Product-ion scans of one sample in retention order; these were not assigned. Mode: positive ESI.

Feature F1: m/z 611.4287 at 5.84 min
317.2091 <100>
335.2068 <56>
353.2171 <16>
318.2108 <11>
483.2748 <10>
313.1317 <5>
547.2916 <4>
211.1111 <4>
114.0913 <3>
336.2100 <3>

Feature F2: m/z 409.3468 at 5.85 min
203.1794 <100>
95.0859 <78>
177.1636 <75>
149.1324 <60>
205.1587 <56>
121.1012 <51>
107.0858 <50>
175.1481 <46>
109.1015 <43>
163.1481 <39>

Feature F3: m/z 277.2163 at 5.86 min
93.0703 <100>
135.1168 <71>
107.0858 <66>
121.1013 <57>
81.0704 <51>
79.0548 <45>
95.0859 <37>
71.0861 <32>
67.0549 <29>
149.1325 <23>

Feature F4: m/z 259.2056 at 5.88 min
161.1324 <100>
105.0702 <92>
147.1167 <85>
143.0857 <73>
173.1326 <69>
259.2057 <53>
199.1480 <51>
189.1273 <50>
185.1322 <44>
131.0856 <43>

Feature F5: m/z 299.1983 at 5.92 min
299.1980 <100>
95.0858 <19>
210.1036 <12>
109.1015 <11>
81.0703 <11>
69.0702 <11>
211.1105 <10>
213.1278 <10>
199.1115 <9>
133.1012 <7>

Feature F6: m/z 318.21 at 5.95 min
318.2107 <100>
173.1338 <8>
81.0702 <7>
107.0854 <7>
109.1013 <7>
50.0547 <6>
182.8503 <6>
109.0810 <6>
145.8417 <5>

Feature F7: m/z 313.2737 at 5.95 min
57.0706 <100>
71.0861 <73>
85.1016 <40>
95.0859 <34>
57.0342 <28>
81.0703 <24>
83.0860 <18>
69.0705 <17>
109.1014 <15>
67.0548 <15>

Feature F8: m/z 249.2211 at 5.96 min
81.0339 <100>
81.0703 <94>
69.0704 <85>
151.1116 <79>
95.0494 <77>
67.0548 <74>
249.2212 <58>
95.0859 <50>
79.0548 <48>
55.0550 <46>

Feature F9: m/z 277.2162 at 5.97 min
93.0702 <100>
81.0703 <75>
67.0548 <73>
69.0705 <67>
95.0494 <66>
79.0547 <65>
107.0858 <63>
81.0340 <62>
95.0858 <43>
277.2162 <42>

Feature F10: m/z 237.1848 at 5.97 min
71.0497 <100>
149.1324 <95>
93.0702 <74>
165.1274 <68>
123.1167 <57>
177.1272 <56>
81.0703 <53>
107.0858 <53>
121.1012 <52>
237.1848 <49>

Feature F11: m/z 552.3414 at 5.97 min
439.2565 <100>
326.1726 <65>
552.3406 <41>
440.2598 <16>
308.1620 <16>
154.0838 <14>
393.2503 <11>
327.1748 <8>
438.2722 <2>
483.9143 <1>

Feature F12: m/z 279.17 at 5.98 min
81.0703 <100>
95.0859 <83>
67.0548 <80>
223.1115 <59>
211.1116 <51>
93.0702 <38>
261.1633 <37>
109.1014 <34>
237.1273 <28>
69.0705 <27>

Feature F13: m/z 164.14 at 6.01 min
164.1432 <100>
113.9639 <52>
72.9377 <14>
131.9742 <14>
90.9481 <6>
107.0856 <2>
81.0701 <2>
100.0246 <1>
135.1042 <1>
93.0704 <1>

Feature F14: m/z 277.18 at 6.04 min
137.0597 <100>
93.0702 <46>
81.0704 <32>
107.0858 <29>
79.0547 <23>
67.0548 <20>
121.1013 <17>
69.0705 <17>
95.0859 <16>
135.1168 <16>

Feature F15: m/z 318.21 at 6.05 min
318.2088 <100>
95.0859 <19>
81.0706 <17>
221.9858 <16>
198.9701 <13>
57.0706 <13>
216.9814 <13>
194.9737 <10>
101.9643 <10>
121.1018 <9>

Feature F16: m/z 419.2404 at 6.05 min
317.1723 <100>
318.1758 <42>
137.0597 <22>
335.1820 <8>
235.9770 <6>
111.0443 <4>
231.1742 <3>
277.1803 <3>
138.0631 <3>
109.1013 <3>

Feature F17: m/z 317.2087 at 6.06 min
317.2089 <100>
196.9741 <11>
211.1126 <10>
219.9913 <8>
60.0450 <7>
240.1531 <7>
57.0706 <6>
260.7956 <6>
65.9590 <6>

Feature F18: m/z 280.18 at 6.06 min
223.1117 <100>
211.1118 <82>
261.1637 <60>
237.1271 <47>
195.1169 <43>
221.1320 <41>
235.1480 <34>
219.1165 <32>
221.0967 <30>
224.1150 <27>

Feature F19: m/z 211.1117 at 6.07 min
211.1117 <100>
196.0882 <22>
195.0804 <7>
181.0647 <7>
183.1167 <4>
193.1011 <3>
168.0933 <3>
197.0917 <2>
155.0854 <2>
119.9574 <1>

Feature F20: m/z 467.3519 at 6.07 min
189.1637 <100>
201.1638 <99>
133.1013 <52>
119.0858 <49>
95.0860 <40>
187.1483 <40>
121.1013 <38>
215.1793 <38>
159.1169 <36>
213.1638 <36>

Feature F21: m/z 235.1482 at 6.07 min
235.1482 <100>
220.1246 <54>
205.1012 <27>
193.1012 <22>
207.1166 <9>
206.1079 <8>
221.1296 <8>
221.0962 <6>
55.0550 <6>
181.1015 <5>

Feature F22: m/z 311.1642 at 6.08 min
225.0909 <100>
226.0958 <14>
197.0959 <14>
311.1642 <6>
223.1116 <6>
209.0960 <6>
98.0968 <5>
293.1532 <4>
275.1430 <3>
169.1011 <3>

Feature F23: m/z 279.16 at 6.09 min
223.1115 <100>
211.1115 <79>
261.1634 <64>
237.1271 <48>
195.1166 <39>
221.1319 <38>
235.1479 <36>
219.1165 <28>
221.0964 <28>
246.1400 <23>

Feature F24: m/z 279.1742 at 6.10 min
223.1116 <100>
211.1116 <79>
261.1635 <63>
237.1272 <51>
195.1168 <40>
279.1742 <38>
221.1322 <38>
235.1479 <36>
219.1166 <30>
221.0965 <29>

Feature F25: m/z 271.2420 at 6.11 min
271.2416 <100>
121.1013 <70>
81.0704 <69>
123.1170 <63>
95.0859 <62>
189.1637 <60>
149.1326 <56>
107.0857 <52>
109.1014 <51>
135.1169 <49>

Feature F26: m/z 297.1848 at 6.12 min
211.1114 <100>
195.0805 <31>
210.1038 <30>
95.0858 <30>
81.0704 <28>
71.0861 <25>
109.1016 <21>
69.0703 <16>
67.0549 <16>
57.0706 <15>

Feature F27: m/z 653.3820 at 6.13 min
620.3837 <100>
621.3864 <23>
337.1774 <21>
605.3610 <18>
606.3649 <3>
189.0053 <3>
336.1694 <1>
338.1809 <1>
321.1834 <1>
174.9902 <1>

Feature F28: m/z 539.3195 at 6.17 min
539.3178 <100>
185.0409 <2>
114.0916 <2>
121.1010 <1>
530.5135 <1>
391.2260 <1>
144.1172 <1>
127.9175 <1>

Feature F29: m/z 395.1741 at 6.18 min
98.0967 <100>
311.1167 <47>
182.1537 <15>
312.1186 <4>
99.0999 <3>
189.0055 <3>
81.0702 <2>
95.0858 <2>
57.0704 <2>
199.0262 <2>

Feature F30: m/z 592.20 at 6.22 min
137.0596 <100>
105.0336 <66>
592.2004 <9>
138.0630 <9>
469.1614 <8>
184.0501 <8>
116.0018 <6>
81.0704 <6>
297.1130 <5>
371.3166 <5>

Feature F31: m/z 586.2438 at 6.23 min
105.0337 <100>
64.0688 <44>
297.1118 <18>
293.1172 <16>
161.0598 <12>
89.0600 <6>
137.0597 <6>
261.0902 <6>
106.0370 <4>
397.0729 <4>

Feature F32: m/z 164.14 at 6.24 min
164.1432 <100>
113.9638 <61>
131.9741 <15>
72.9376 <14>
90.9480 <7>
140.9844 <2>
115.9430 <2>
135.1043 <2>
99.9482 <1>
107.0858 <1>

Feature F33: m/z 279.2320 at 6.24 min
81.0704 <100>
95.0859 <92>
67.0549 <80>
109.1014 <45>
69.0705 <35>
93.0703 <33>
149.0234 <32>
121.1014 <27>
107.0859 <24>
57.0706 <23>

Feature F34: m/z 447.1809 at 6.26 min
105.0338 <100>
297.1115 <18>
64.0378 <13>
265.0856 <12>
161.0597 <12>
293.1159 <10>
233.0971 <6>
163.0754 <6>
95.0494 <6>
265.1221 <6>

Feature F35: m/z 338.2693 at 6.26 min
296.2584 <100>
278.2476 <29>
95.0861 <22>
81.0704 <21>
67.0548 <17>
261.2217 <15>
109.1014 <14>
69.0704 <14>
140.1071 <14>
338.2700 <13>

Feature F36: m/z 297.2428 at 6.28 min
183.1381 <100>
95.0860 <28>
81.0704 <25>
169.1586 <22>
57.0706 <21>
71.0862 <19>
109.1014 <14>
67.0549 <13>
69.0706 <10>
83.0862 <9>

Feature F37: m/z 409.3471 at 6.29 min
95.0860 <100>
135.1169 <81>
191.1796 <74>
121.1015 <71>
119.0858 <68>
109.1016 <65>
107.0859 <56>
159.1169 <51>
81.0704 <50>
161.1325 <49>

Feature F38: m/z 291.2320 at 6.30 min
93.0703 <100>
135.1169 <79>
121.1013 <73>
107.0858 <70>
81.0704 <56>
79.0547 <53>
95.0859 <41>
149.1325 <40>
67.0549 <29>
133.1012 <21>

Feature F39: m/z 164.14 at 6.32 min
164.1434 <100>
113.9639 <46>
131.9743 <12>
72.9377 <11>
90.9481 <5>
107.0860 <3>
100.0250 <2>
135.1041 <1>
99.9484 <1>
81.0703 <1>

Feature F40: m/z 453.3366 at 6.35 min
189.1637 <100>
119.0858 <48>
175.1478 <34>
133.1013 <26>
107.0857 <26>
135.1168 <26>
95.0859 <26>
453.3390 <24>
207.1741 <23>
121.1012 <23>

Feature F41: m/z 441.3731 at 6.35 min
109.1014 <100>
95.0859 <100>
121.1014 <73>
135.1168 <65>
107.0859 <54>
235.1693 <51>
81.0704 <50>
123.1171 <47>
133.1013 <46>
147.1173 <39>

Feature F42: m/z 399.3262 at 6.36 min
95.0859 <100>
135.1169 <52>
121.1012 <51>
109.1014 <50>
191.1793 <40>
81.0704 <39>
107.0859 <39>
149.1324 <34>
147.1169 <31>
133.1011 <26>

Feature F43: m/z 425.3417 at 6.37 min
95.0859 <100>
105.0702 <85>
109.1015 <85>
119.0857 <69>
189.1637 <63>
175.1481 <63>
121.1014 <63>
135.1168 <61>
81.0704 <61>
107.0858 <60>

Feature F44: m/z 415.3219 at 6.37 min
191.1793 <100>
95.0859 <76>
161.1325 <75>
109.1015 <68>
121.1012 <66>
147.1171 <54>
64.0513 <51>
107.0859 <48>
119.0857 <42>
135.1169 <36>

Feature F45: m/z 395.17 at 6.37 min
98.0967 <100>
311.1169 <57>
182.1537 <16>
81.0705 <4>
312.1188 <4>
95.0857 <4>
57.0705 <3>
294.0913 <3>
96.0810 <3>
395.1758 <2>

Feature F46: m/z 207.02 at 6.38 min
115.9643 <100>
133.9747 <24>
135.1169 <10>
189.1638 <8>
107.0859 <4>
133.1012 <4>
147.1170 <3>
184.0019 <3>
95.0859 <3>
119.0857 <3>

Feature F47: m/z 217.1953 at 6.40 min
217.1951 <100>
161.1325 <82>
109.1014 <64>
95.0860 <61>
121.1014 <46>
107.0859 <41>
147.1169 <41>
119.0858 <36>
133.1013 <31>
123.1171 <31>

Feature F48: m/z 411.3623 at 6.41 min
95.0859 <100>
109.1014 <64>
121.1012 <57>
191.1793 <49>
81.0703 <40>
107.0858 <39>
147.1166 <36>
133.1012 <35>
119.0856 <32>
135.1167 <29>

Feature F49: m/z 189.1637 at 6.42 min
189.1637 <100>
133.1011 <39>
147.1167 <32>
119.0857 <30>
95.0858 <21>
105.0702 <13>
81.0704 <8>
161.1326 <7>
107.0860 <7>
69.0704 <6>

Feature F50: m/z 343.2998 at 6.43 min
95.0859 <100>
109.1014 <76>
121.1013 <68>
113.0963 <61>
107.0858 <50>
81.0703 <46>
135.1168 <42>
123.1169 <39>
189.1637 <38>
161.1323 <30>

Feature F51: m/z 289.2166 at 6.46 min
107.0858 <100>
81.0704 <73>
95.0859 <72>
121.1014 <62>
109.1015 <60>
147.1169 <53>
163.1481 <46>
229.1947 <44>
93.0702 <43>
119.0857 <41>

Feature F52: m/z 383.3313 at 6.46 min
119.0857 <100>
95.0859 <100>
161.1325 <88>
175.1481 <83>
121.1013 <72>
81.0704 <64>
109.1015 <63>
107.0859 <62>
133.1012 <61>
135.1169 <55>

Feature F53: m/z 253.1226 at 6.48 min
253.1225 <100>
235.1120 <16>
211.1118 <6>
220.0882 <6>
238.0991 <5>
207.1166 <5>
64.0729 <3>
236.1152 <2>
155.9751 <2>
192.0933 <1>

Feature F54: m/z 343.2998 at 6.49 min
95.0859 <100>
109.1014 <79>
121.1014 <63>
113.0963 <61>
107.0858 <46>
135.1169 <43>
81.0704 <41>
123.1170 <39>
163.1480 <36>
161.1324 <33>

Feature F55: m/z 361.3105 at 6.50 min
109.1013 <100>
95.0859 <92>
135.1167 <76>
121.1013 <65>
191.1790 <51>
107.0859 <51>
189.1638 <50>
113.0962 <46>
163.1482 <45>
91.0546 <44>

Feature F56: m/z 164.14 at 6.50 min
164.1433 <100>
113.9639 <60>
72.9377 <16>
131.9743 <15>
90.9481 <6>
107.0857 <4>
135.0436 <2>
121.1011 <2>
81.0704 <2>
135.1042 <2>

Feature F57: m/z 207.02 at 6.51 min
115.9643 <100>
133.9746 <22>
135.1168 <12>
189.1637 <9>
107.0857 <5>
133.1011 <4>
147.1167 <4>
184.0016 <4>
119.0856 <3>
95.0859 <3>

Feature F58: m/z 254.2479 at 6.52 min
83.0860 <100>
69.0705 <96>
97.1015 <81>
57.0706 <56>
81.0704 <41>
95.0859 <37>
135.1168 <34>
71.0861 <34>
121.1013 <34>
114.0916 <31>

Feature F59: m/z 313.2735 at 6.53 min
57.0706 <100>
71.0861 <73>
85.1016 <44>
95.0859 <40>
81.0703 <28>
57.0342 <27>
83.0860 <20>
69.0705 <18>
109.1014 <16>
67.0548 <14>

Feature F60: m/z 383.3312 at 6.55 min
95.0859 <100>
119.0856 <97>
175.1480 <78>
161.1323 <74>
121.1013 <72>
81.0704 <67>
109.1014 <65>
133.1012 <60>
107.0858 <56>
135.1168 <55>

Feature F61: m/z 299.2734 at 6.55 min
109.1014 <100>
95.0859 <62>
299.2731 <47>
191.1795 <45>
189.1635 <36>
67.0548 <34>
81.0703 <30>
107.0858 <25>
217.1949 <25>
203.1796 <25>

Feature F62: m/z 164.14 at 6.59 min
164.1435 <100>
113.9640 <52>
131.9744 <13>
72.9378 <13>
107.0860 <6>
90.9481 <5>
121.1016 <2>
93.0704 <2>
95.0861 <2>
140.9843 <2>

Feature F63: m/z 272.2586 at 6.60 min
69.0705 <100>
83.0861 <92>
97.1016 <73>
57.0707 <55>
55.0550 <37>
71.0862 <32>
81.0704 <29>
95.0862 <28>
107.0860 <26>
121.1016 <23>

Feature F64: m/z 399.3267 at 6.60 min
95.0860 <100>
135.1170 <57>
121.1015 <52>
191.1795 <50>
109.1015 <45>
149.1326 <43>
107.0859 <38>
81.0705 <34>
147.1169 <30>
133.1013 <22>

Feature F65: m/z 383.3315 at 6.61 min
119.0858 <100>
95.0860 <99>
121.1014 <77>
161.1326 <69>
175.1482 <62>
191.1795 <61>
81.0704 <60>
109.1015 <59>
133.1013 <58>
105.0702 <54>

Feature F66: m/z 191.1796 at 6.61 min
191.1797 <100>
121.1015 <79>
135.1170 <73>
95.0861 <64>
107.0860 <42>
109.1016 <42>
69.0706 <28>
93.0704 <23>
149.1328 <22>
83.0861 <18>

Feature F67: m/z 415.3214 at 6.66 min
191.1430 <100>
95.0859 <99>
121.1014 <74>
135.1168 <74>
109.1015 <65>
173.1325 <65>
159.1168 <64>
147.1167 <63>
149.1324 <63>
177.1273 <59>

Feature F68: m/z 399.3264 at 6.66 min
95.0859 <100>
135.1168 <59>
121.1013 <53>
191.1794 <48>
149.1326 <46>
109.1015 <44>
107.0858 <40>
81.0704 <34>
147.1169 <30>
119.0856 <26>

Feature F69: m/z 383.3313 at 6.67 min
95.0859 <100>
119.0857 <96>
81.0704 <72>
121.1012 <70>
109.1014 <63>
191.1793 <61>
161.1323 <59>
175.1478 <56>
135.1167 <56>
107.0856 <54>

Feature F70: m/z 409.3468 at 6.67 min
95.0859 <100>
109.1014 <93>
119.0856 <90>
121.1013 <84>
135.1168 <57>
159.1167 <57>
107.0858 <56>
81.0704 <55>
133.1011 <53>
147.1167 <48>

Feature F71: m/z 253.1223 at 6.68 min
253.1221 <100>
211.1116 <33>
235.1116 <17>
220.0880 <6>
238.0987 <5>
207.1167 <5>
212.1151 <3>
236.1151 <2>
192.0932 <2>
91.0579 <2>

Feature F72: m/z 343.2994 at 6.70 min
95.0858 <100>
109.1014 <81>
121.1012 <58>
107.0857 <48>
113.0962 <41>
81.0703 <41>
135.1168 <39>
123.1168 <35>
133.1012 <30>
163.1479 <28>

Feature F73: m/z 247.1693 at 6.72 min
201.1638 <100>
133.1012 <54>
177.0910 <45>
159.1168 <38>
119.0857 <36>
145.1011 <30>
107.0858 <26>
95.0859 <22>
173.1324 <19>
121.1013 <18>

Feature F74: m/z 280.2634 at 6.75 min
95.0859 <100>
81.0704 <74>
109.1014 <63>
83.0860 <56>
69.0705 <55>
67.0548 <51>
225.1272 <39>
97.1015 <35>
211.1117 <31>
123.1169 <30>

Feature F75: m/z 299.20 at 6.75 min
147.0804 <100>
213.1275 <76>
199.1117 <60>
201.1273 <58>
109.1014 <52>
299.2005 <46>
187.1119 <45>
95.0859 <45>
211.1119 <43>
173.0961 <38>

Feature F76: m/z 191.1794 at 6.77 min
191.1794 <100>
121.1013 <89>
95.0859 <79>
135.1168 <74>
107.0858 <49>
109.1015 <45>
69.0705 <31>
93.0702 <26>
149.1324 <22>
83.0860 <16>

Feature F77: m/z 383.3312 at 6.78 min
119.0858 <100>
95.0860 <90>
121.1013 <70>
161.1324 <69>
175.1480 <61>
81.0704 <61>
133.1012 <60>
109.1014 <60>
191.1795 <58>
135.1169 <53>

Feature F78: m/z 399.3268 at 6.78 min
95.0860 <100>
135.1170 <62>
191.1795 <53>
121.1014 <53>
109.1015 <46>
149.1326 <44>
107.0859 <41>
81.0704 <39>
376.1185 <32>
133.1013 <26>

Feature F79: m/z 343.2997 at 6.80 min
95.0859 <100>
109.1014 <92>
121.1013 <65>
107.0858 <47>
135.1168 <45>
81.0704 <44>
113.0964 <42>
123.1171 <39>
163.1481 <32>
119.0857 <29>

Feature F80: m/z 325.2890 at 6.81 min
159.1167 <100>
325.2887 <87>
95.0859 <67>
109.1014 <60>
187.1481 <55>
145.1011 <54>
81.0704 <53>
123.1169 <46>
121.1014 <44>
107.0858 <43>

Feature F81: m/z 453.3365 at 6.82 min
189.1637 <100>
175.1481 <67>
95.0859 <64>
135.1168 <63>
119.0856 <51>
107.0858 <48>
109.1014 <44>
121.1013 <41>
147.1167 <38>
203.1433 <38>

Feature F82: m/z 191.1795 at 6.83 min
191.1795 <100>
121.1014 <87>
95.0859 <77>
135.1169 <75>
107.0858 <48>
109.1015 <41>
93.0703 <28>
69.0706 <26>
149.1326 <21>
81.0704 <17>

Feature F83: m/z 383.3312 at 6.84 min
119.0857 <100>
95.0859 <84>
121.1013 <62>
161.1324 <60>
81.0704 <55>
109.1014 <54>
135.1169 <53>
191.1794 <51>
133.1013 <50>
175.1480 <50>

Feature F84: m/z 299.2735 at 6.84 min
109.1015 <100>
95.0859 <97>
203.1794 <52>
189.1636 <49>
81.0704 <49>
299.2731 <48>
161.1324 <45>
121.1014 <43>
107.0858 <40>
191.1793 <33>

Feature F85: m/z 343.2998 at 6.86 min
95.0858 <100>
109.1014 <94>
121.1014 <67>
107.0858 <54>
81.0704 <48>
135.1168 <44>
113.0963 <40>
123.1171 <37>
163.1481 <33>
133.1011 <32>

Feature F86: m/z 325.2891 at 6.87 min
159.1169 <100>
325.2892 <96>
95.0859 <91>
109.1014 <84>
81.0704 <71>
187.1481 <61>
121.1016 <60>
145.1013 <57>
107.0857 <55>
69.0704 <50>

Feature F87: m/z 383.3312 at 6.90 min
119.0857 <100>
95.0859 <88>
161.1324 <59>
121.1013 <59>
191.1792 <56>
81.0704 <54>
175.1480 <54>
133.1012 <52>
107.0858 <48>
105.0702 <47>

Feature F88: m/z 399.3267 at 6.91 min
95.0860 <100>
135.1169 <69>
121.1014 <67>
109.1015 <57>
191.1795 <51>
107.0858 <43>
81.0704 <42>
149.1326 <40>
147.1169 <31>
133.1013 <28>

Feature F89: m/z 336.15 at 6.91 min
189.0057 <100>
174.9901 <70>
157.0159 <53>
191.0005 <38>
185.0109 <35>
225.0419 <34>
170.9950 <31>
169.0158 <26>
203.0212 <23>
176.9854 <23>

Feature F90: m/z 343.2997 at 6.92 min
95.0860 <100>
109.1015 <80>
121.1014 <60>
107.0858 <47>
113.0963 <41>
81.0704 <35>
119.0858 <33>
123.1170 <31>
133.1014 <31>
135.1169 <29>

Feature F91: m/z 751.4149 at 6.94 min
457.2329 <100>
703.3930 <46>
500.2500 <27>
675.3613 <26>
441.2362 <25>
399.1902 <24>
676.3749 <20>
239.0646 <17>
167.0557 <15>
458.2074 <13>

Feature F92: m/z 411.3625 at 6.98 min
95.0860 <100>
163.1482 <96>
121.1014 <69>
107.0860 <65>
149.1326 <65>
81.0705 <51>
189.1638 <50>
109.1015 <47>
203.1796 <46>
135.1170 <42>

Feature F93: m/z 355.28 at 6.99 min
355.2823 <100>
95.0860 <46>
81.0705 <44>
109.1015 <34>
69.0705 <26>
121.1014 <22>
67.0549 <21>
135.1169 <19>
308.9004 <18>
83.0861 <18>

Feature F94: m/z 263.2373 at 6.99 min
81.0705 <100>
95.0860 <95>
67.0549 <71>
109.1016 <51>
123.1172 <25>
93.0704 <24>
69.0706 <23>
121.1015 <23>
133.1015 <20>
83.0862 <20>

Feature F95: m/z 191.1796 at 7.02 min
191.1794 <100>
121.1013 <86>
95.0859 <77>
135.1169 <72>
107.0858 <42>
109.1014 <38>
69.0705 <27>
93.0702 <26>
149.1324 <17>
83.0860 <16>

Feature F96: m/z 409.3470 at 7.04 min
95.0859 <100>
121.1013 <80>
135.1169 <78>
149.1325 <76>
107.0858 <72>
109.1015 <67>
81.0704 <60>
85.0653 <59>
133.1011 <56>
147.1168 <56>

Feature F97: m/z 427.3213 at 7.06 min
81.0704 <100>
121.1014 <94>
95.0860 <58>
133.1013 <52>
107.0859 <49>
175.1483 <46>
161.1325 <44>
135.1170 <44>
109.1015 <44>
163.1481 <39>

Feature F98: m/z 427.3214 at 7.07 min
81.0704 <100>
121.1013 <88>
133.1012 <50>
107.0858 <46>
161.1325 <41>
93.0703 <40>
95.0859 <39>
175.1481 <39>
163.1480 <33>
109.1014 <32>

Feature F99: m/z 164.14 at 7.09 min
164.1433 <100>
113.9639 <72>
131.9742 <19>
72.9377 <17>
90.9481 <8>
135.0441 <3>
107.0859 <2>
133.9535 <2>
99.9483 <2>
115.9430 <2>

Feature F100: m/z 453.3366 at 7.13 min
81.0704 <100>
95.0860 <91>
107.0859 <79>
121.1013 <74>
109.1015 <73>
133.1014 <55>
147.1167 <54>
175.1485 <53>
323.2367 <53>
119.0859 <50>

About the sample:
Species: Euphorbiaceae
Instrument: Q-Exactive Plus
Preparation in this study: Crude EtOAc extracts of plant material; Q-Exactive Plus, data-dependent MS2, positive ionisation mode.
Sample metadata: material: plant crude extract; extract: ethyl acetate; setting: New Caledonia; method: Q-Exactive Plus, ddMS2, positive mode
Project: New Caledonian Euphorbiaceae part1
